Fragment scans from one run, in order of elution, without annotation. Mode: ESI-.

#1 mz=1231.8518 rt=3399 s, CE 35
strong (>30%): 1213.1814 1212.3490 1168.8958 1129.1708 1086.9546 1067.3928 923.0985
medium (5-30%): 1088.1580 1068.1459 983.0784 821.7217 634.9469 577.6951 553.1039

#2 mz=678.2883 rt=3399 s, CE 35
strong (>30%): 405.2792 272.0812
medium (5-30%): 590.2663 502.4780 501.3297 404.2210 308.1305 273.1949 254.1349
weak (<5%): 660.1456 633.8462 615.6600 589.2362 588.1255 549.2435 403.3060 306.2570 210.0960

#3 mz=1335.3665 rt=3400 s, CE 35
strong (>30%): 1305.6135 1279.6785 1168.2910 844.7104

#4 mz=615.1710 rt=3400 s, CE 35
strong (>30%): 471.1751 469.2010 427.2606
medium (5-30%): 571.1585 553.2045 513.2072 509.3090 451.1964 425.0715 389.2382 349.1196 325.0767 307.0888

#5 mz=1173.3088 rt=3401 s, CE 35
strong (>30%): 1132.0913 1129.6143 1011.9119 867.2526 783.9520

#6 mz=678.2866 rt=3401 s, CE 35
strong (>30%): 405.3734 272.0569
medium (5-30%): 590.3178 589.5201 549.3618 502.3851 501.3796 254.2199
weak (<5%): 308.2152 273.0925 215.2426 210.1797

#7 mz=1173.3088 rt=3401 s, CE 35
strong (>30%): 1160.2925 1071.2379 661.3702

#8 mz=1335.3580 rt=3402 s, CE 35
strong (>30%): 1161.2203 912.4890 457.1072

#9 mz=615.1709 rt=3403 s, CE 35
strong (>30%): 471.1825 469.2430 427.2556
medium (5-30%): 553.1066 513.1857 509.2637 451.1971 425.1729 349.1634 325.2518 307.2398
weak (<5%): 571.0475 389.2246

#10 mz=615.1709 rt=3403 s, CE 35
strong (>30%): 472.2194 471.2254 470.2070 469.1485 428.2161
medium (5-30%): 572.1882 554.1160 553.2001 514.2283 513.2322 510.3511 509.4282 452.1951 451.0810 427.1802 426.1454 425.1925 349.1027 326.1758 325.1916 308.1899 307.0112
weak (<5%): 390.2520 389.2444 350.1851

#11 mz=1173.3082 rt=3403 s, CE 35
strong (>30%): 1115.8678

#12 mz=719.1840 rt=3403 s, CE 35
strong (>30%): 701.5741 688.2252 674.8135 630.5731 629.0480 528.9081
medium (5-30%): 583.6019 564.1517 563.2286 477.5169 374.0988

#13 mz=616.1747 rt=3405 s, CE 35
strong (>30%): 514.1304 472.1608 471.2449 470.1633 469.1674 428.1641
medium (5-30%): 572.0501 554.2297 513.1000 510.2584 452.1064 451.1356 427.1571 426.1983 390.1854 350.0963 326.1401 308.2154 307.2048
weak (<5%): 553.2654 509.2634 425.1656 388.9207 349.1825 325.0014

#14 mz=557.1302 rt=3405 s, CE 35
strong (>30%): 513.0692
medium (5-30%): 349.2461
weak (<5%): 471.1341 469.3257 163.0729

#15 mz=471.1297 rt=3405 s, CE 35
strong (>30%): 428.1872 308.1196 307.1031 164.1438 162.9919
medium (5-30%): 326.2310 325.2447 144.9740
weak (<5%): 454.2069 427.2251 289.9714 146.1150

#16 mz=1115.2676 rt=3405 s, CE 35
strong (>30%): 1027.5137

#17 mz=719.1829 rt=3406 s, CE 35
strong (>30%): 701.2631 681.3332 626.1147 615.4598 584.5520 563.4601 545.1622 494.3542 431.2939
medium (5-30%): 687.4164

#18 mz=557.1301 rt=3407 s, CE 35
strong (>30%): 513.0959
medium (5-30%): 349.2468
weak (<5%): 471.3054 469.2067 163.1310

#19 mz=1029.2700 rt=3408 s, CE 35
strong (>30%): 985.2556
medium (5-30%): 984.6458
weak (<5%): 703.2778

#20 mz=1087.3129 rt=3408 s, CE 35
strong (>30%): 1003.2114 926.2858 924.3630 657.3016 549.2772 524.3859

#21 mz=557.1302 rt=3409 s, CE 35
strong (>30%): 513.1102
medium (5-30%): 514.0827
weak (<5%): 471.2661 349.2581

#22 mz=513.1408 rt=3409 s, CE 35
strong (>30%): 469.1986 349.1055 163.0618
weak (<5%): 325.1653

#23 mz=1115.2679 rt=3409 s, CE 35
strong (>30%): 1069.7067

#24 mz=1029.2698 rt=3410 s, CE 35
strong (>30%): 985.1694
medium (5-30%): 849.4182

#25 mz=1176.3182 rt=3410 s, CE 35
strong (>30%): 1125.8535 820.2401
medium (5-30%): 1157.8894 1131.6412 572.9898 415.3079

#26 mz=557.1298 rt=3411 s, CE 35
strong (>30%): 513.1220
weak (<5%): 514.2294 471.2332

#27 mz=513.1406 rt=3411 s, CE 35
strong (>30%): 469.2581 349.1072 163.0054
weak (<5%): 367.2209 325.1953

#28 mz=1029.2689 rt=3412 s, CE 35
strong (>30%): 986.2704
medium (5-30%): 1012.1238

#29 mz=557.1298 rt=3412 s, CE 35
strong (>30%): 515.1696
medium (5-30%): 514.3035 513.1887
weak (<5%): 473.1216 471.1545

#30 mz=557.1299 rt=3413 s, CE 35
strong (>30%): 515.1571
medium (5-30%): 514.3564 513.1122
weak (<5%): 473.0425

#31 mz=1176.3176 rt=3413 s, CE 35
strong (>30%): 1088.1106 1054.2854 901.9290 618.2094

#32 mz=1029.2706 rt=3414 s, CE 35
strong (>30%): 569.0885

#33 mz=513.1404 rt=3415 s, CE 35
strong (>30%): 470.1658 350.1554 349.1000 163.0076
medium (5-30%): 469.2083 325.0972 164.0804
weak (<5%): 367.0049 326.2074 187.0544

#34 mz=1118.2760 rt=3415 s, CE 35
strong (>30%): 1099.0964 1018.5427

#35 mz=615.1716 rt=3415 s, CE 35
strong (>30%): 473.2007 472.1481 471.3456 470.2942 453.2555 429.3107
medium (5-30%): 573.2314 554.9992 515.2083 514.4275 513.2247 511.1154 497.1087 469.1981 452.3332 428.2747 427.1353 425.1727 351.1255 309.1938 307.0372
weak (<5%): 509.0618 391.2926 350.2651 307.9503 290.8251 289.2647 224.2765

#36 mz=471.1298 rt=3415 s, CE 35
strong (>30%): 428.1921 308.1926 307.1324 163.9768 162.9738
medium (5-30%): 427.1607 326.1607 325.1044 145.1045
weak (<5%): 290.1862 146.0798

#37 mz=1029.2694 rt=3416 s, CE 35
strong (>30%): 1012.1187 985.4109 587.3645
medium (5-30%): 992.1921 888.9855

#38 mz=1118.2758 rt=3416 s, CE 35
strong (>30%): 999.4441

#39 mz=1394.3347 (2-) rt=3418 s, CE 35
strong (>30%): 1373.6543 1353.8995
medium (5-30%): 1375.4333

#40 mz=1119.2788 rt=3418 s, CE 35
strong (>30%): 1074.6130 1029.4379 792.9376 673.6016 503.0319
medium (5-30%): 956.7419 870.9890

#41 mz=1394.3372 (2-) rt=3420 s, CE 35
strong (>30%): 1309.6169

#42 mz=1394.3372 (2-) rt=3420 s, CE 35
strong (>30%): 1031.5308

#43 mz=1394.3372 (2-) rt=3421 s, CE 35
strong (>30%): 751.5583

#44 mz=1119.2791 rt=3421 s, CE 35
strong (>30%): 742.8771 691.2737
medium (5-30%): 1100.6182

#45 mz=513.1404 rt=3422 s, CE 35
strong (>30%): 471.1220 351.1667 350.1476 163.0506
medium (5-30%): 349.1497 327.2723 326.3336 165.0441 163.9720
weak (<5%): 469.1909 369.2690 325.0822 229.0363 189.0487 187.0978

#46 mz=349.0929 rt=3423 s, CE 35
strong (>30%): 163.0291 144.9709 119.0446
medium (5-30%): 307.0278 187.0554 116.9710
weak (<5%): 289.1972 121.0848

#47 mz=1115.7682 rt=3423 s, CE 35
strong (>30%): 556.7632
medium (5-30%): 513.1590

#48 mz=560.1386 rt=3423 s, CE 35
strong (>30%): 516.2183 515.1728
medium (5-30%): 514.1580 513.1740
weak (<5%): 351.1637

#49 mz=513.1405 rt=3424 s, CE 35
strong (>30%): 471.3016 351.2289 350.0870 349.0734 164.1503 162.9374
medium (5-30%): 470.5106 369.1784 327.1268 165.0203
weak (<5%): 469.1766 368.1472 326.3713 325.0003 187.1194

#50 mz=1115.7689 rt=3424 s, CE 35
strong (>30%): 556.8882 513.3431
medium (5-30%): 349.1221

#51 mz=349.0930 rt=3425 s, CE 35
strong (>30%): 162.9553 144.9456 119.0517
medium (5-30%): 307.1188 187.0946 116.9865
weak (<5%): 331.2369 289.0892 229.0296 203.1361 185.0646

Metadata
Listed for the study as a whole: Petroselinum crispum, blank sample
Acquired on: LTQ-FT (Thermo Fisher Scientific)
Sample: cultivar: Paramount; treatment: greenhouse grown, 34S labeled; organism: Petroselinum crispum; tissue: shoot
Title: LC-MS analysis of parsley
Accession: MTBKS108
